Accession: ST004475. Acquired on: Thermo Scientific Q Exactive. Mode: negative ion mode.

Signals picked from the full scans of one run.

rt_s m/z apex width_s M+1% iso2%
216 146.046 7.8e4 17 - -
217 176.984 3.4e4 41 - -
217 130.135 3.4e5 4 - -
220 165.034 1.5e5 34 - -
222 120.035 5.2e4 149 - -
223 130.040 3.6e5 10 - -
223 83.050 4.0e4 7 - -
224 141.071 1.7e5 7 - -
224 181.009 3.4e4 34 - -
225 130.135 2.2e5 7 - -
226 121.073 3.4e4 4 - -
226 118.030 3.9e4 149 - -
227 140.964 1.6e5 14 - -
227 108.029 4.3e4 11 - -
230 105.019 3.9e4 10 - -
230 337.044 7.5e4 7 - -
230 543.015 5.9e4 12 - -
230 182.921 3.8e4 7 - -
231 521.033 7.1e4 10 - -
231 251.018 6.4e4 9 - -
231 419.957 5.7e4 9 - -
231 401.946 4.1e4 9 - -
231 646.048 3.8e4 6 - -
231 668.029 3.1e4 6 - -
232 150.023 1.8e5 10 - -
232 499.051 6.5e4 8 - -
232 187.003 3.6e4 13 - -
232 201.071 3.4e4 15 - -
232 125.958 3.2e4 12 - -
232 188.056 2.4e5 45 - -
232 106.981 1.4e5 16 - -
232 81.953 8.5e4 17 - -
232 119.050 8.0e4 32 - -
232 341.979 4.9e4 8 - -
232 353.007 3.3e4 36 - -
233 103.004 2.4e5 53 - -
233 124.991 1.8e5 13 - -
233 418.000 1.0e5 17 - -
233 163.040 8.3e4 45 - -
233 396.018 3.3e4 10 - -
233 164.035 3.3e5 42 - -
233 141.071 1.8e5 10 - -
233 125.004 1.7e5 13 - -
233 273.000 8.1e4 23 - -
233 208.025 6.5e4 31 - -
233 120.980 5.9e4 14 - -
233 142.998 4.7e4 19 - -
233 116.032 4.0e4 4 - -
233 286.978 3.1e4 22 - -
234 210.999 1.5e5 41 - -
234 122.025 7.7e4 64 - -
234 111.947 3.7e4 11 - -
234 250.025 3.1e4 10 - -
234 120.018 3.0e4 11 - -
235 233.154 8.3e4 182 - -
235 187.072 3.8e4 17 - -
235 80.965 3.0e4 24 - -
235 183.004 3.4e5 42 8 -
235 176.093 1.6e5 29 - -
235 137.987 5.3e4 14 - -
235 564.997 4.5e4 14 - -
235 179.989 4.4e4 16 - -
235 119.934 3.3e4 13 - -
236 148.040 6.5e4 48 - -
236 213.186 4.7e4 100 - -
236 310.996 5.2e4 32 - -
237 83.049 5.5e4 13 - -
237 327.063 5.1e4 34 - -
238 180.144 4.0e4 39 - -
238 193.025 3.9e4 25 - -
238 83.001 5.6e4 5 - -
238 116.112 5.0e4 14 - -
244 262.069 8.1e4 44 - -
245 141.072 7.1e4 5 - -
246 124.052 6.3e4 5 - -
248 164.000 3.9e4 80 - -
250 141.070 2.4e5 18 - -
250 168.013 4.7e4 34 - -
250 140.964 1.9e5 4 - -
250 123.964 1.6e5 4 - -
250 130.040 5.1e4 4 - -
254 121.031 1.8e5 180 - -
255 83.050 3.3e4 8 - -
257 141.071 2.6e5 4 - -
257 140.964 2.3e5 3 - -
257 124.052 1.7e5 4 - -
257 116.112 1.5e5 4 - -
257 246.003 3.3e4 27 - -
257 210.016 7.8e4 17 - -
258 253.031 7.7e4 29 - -
259 226.012 4.1e4 25 - -
259 224.031 3.4e4 12 - -
260 77.015 3.6e4 27 - -
261 138.020 2.6e5 179 - -
261 166.014 2.3e5 41 - -
261 103.024 5.1e4 50 - -
261 121.072 4.2e4 98 - -
262 148.906 1.4e5 20 - -
262 120.018 3.8e4 18 - -
262 168.030 3.7e4 44 - -
262 123.989 3.4e4 19 - -
262 222.015 2.5e5 41 - -
262 165.038 1.6e5 63 - -
262 281.108 6.9e4 15 - -
262 226.019 5.9e4 29 - -
262 108.022 3.7e4 45 - -
263 114.936 1.8e5 31 - -
263 236.096 4.7e4 14 - -
263 222.096 4.7e4 15 - -
263 426.198 3.8e4 20 - -
263 357.192 3.6e4 14 - -
263 163.015 3.5e4 45 - -
263 438.198 3.1e4 8 - -
263 95.025 9.6e4 141 - -
263 212.059 5.1e4 14 - -
263 170.082 4.2e4 20 - -
263 146.054 4.0e4 20 - -
264 109.030 4.7e4 9 - -
264 197.082 3.9e4 52 - -
265 124.052 3.6e5 7 - -
265 116.112 3.4e5 7 - -
265 141.071 2.3e5 7 - -
265 135.971 1.9e5 38 - -
265 275.150 7.8e4 11 - -
265 361.187 7.1e4 9 - -
265 275.114 6.6e4 22 - -
265 120.980 6.6e4 20 - -
265 167.071 4.8e4 140 - -
265 373.187 4.7e4 11 - -
265 321.155 4.4e4 15 - -
265 307.140 4.1e4 39 - -
265 153.031 4.0e4 46 - -
265 387.202 3.8e4 8 - -
265 225.052 3.7e4 42 - -
265 393.213 3.7e4 20 - -
265 281.098 3.7e4 13 - -
265 345.155 3.6e4 12 - -
265 185.093 3.5e4 9 - -
265 327.181 3.4e4 7 - -
265 377.218 3.3e4 6 - -
265 368.156 3.2e4 17 - -
265 160.061 3.1e4 12 - -
265 138.988 3.0e5 46 - -
265 140.963 2.7e5 6 - -
265 185.082 2.3e5 142 - -
265 97.066 2.1e5 15 - -
265 126.012 2.1e5 11 - -
265 190.036 1.8e5 11 - -
265 159.887 1.5e5 12 - -
265 125.004 1.3e5 11 - -
265 217.108 1.2e5 15 - -
265 161.082 1.2e5 33 - -
265 317.160 1.2e5 11 - -
265 459.327 1.1e5 12 40 -
265 203.092 1.1e5 37 - -
265 137.991 9.8e4 19 - -
265 241.108 9.4e4 12 - -
265 333.155 9.1e4 11 - -
265 301.165 7.3e4 11 - -
265 375.202 7.2e4 11 - -
265 347.171 7.1e4 10 - -
265 122.061 7.0e4 10 - -
265 303.145 6.6e4 12 - -
265 299.150 6.6e4 11 - -
265 331.176 6.3e4 17 - -
265 150.921 5.0e4 8 - -
265 271.119 4.8e4 17 - -
265 151.051 4.7e4 13 - -
265 352.213 4.4e4 7 - -
265 345.192 4.2e4 13 - -
265 212.031 3.8e4 11 - -
265 419.229 3.8e4 11 - -
265 219.124 3.7e4 21 - -
265 321.192 3.6e4 8 - -
265 191.108 3.6e4 19 - -
265 245.139 3.6e4 23 - -
265 359.171 3.5e4 9 - -
265 403.233 3.5e4 9 - -
265 254.106 3.4e4 8 - -
265 263.150 3.4e4 4 - -
265 351.166 3.3e4 21 - -
265 196.025 3.2e4 25 - -
265 154.051 3.2e4 23 - -
265 333.192 3.2e4 7 - -
265 199.009 3.2e4 26 - -
265 301.129 3.1e4 12 - -
265 153.981 3.1e4 16 - -
265 235.973 3.1e4 14 - -
266 155.071 3.0e5 14 - -
266 124.984 2.0e5 16 - -
266 177.077 2.0e5 31 - -
266 127.040 1.5e5 115 - -
266 129.019 1.3e5 24 - -
266 233.103 1.1e5 23 - -
266 165.030 1.0e5 11 - -
266 184.098 7.9e4 97 - -
266 83.001 7.3e4 15 - -
266 163.024 6.7e4 9 - -
266 139.076 6.6e4 16 - -
266 97.029 6.4e4 182 - -
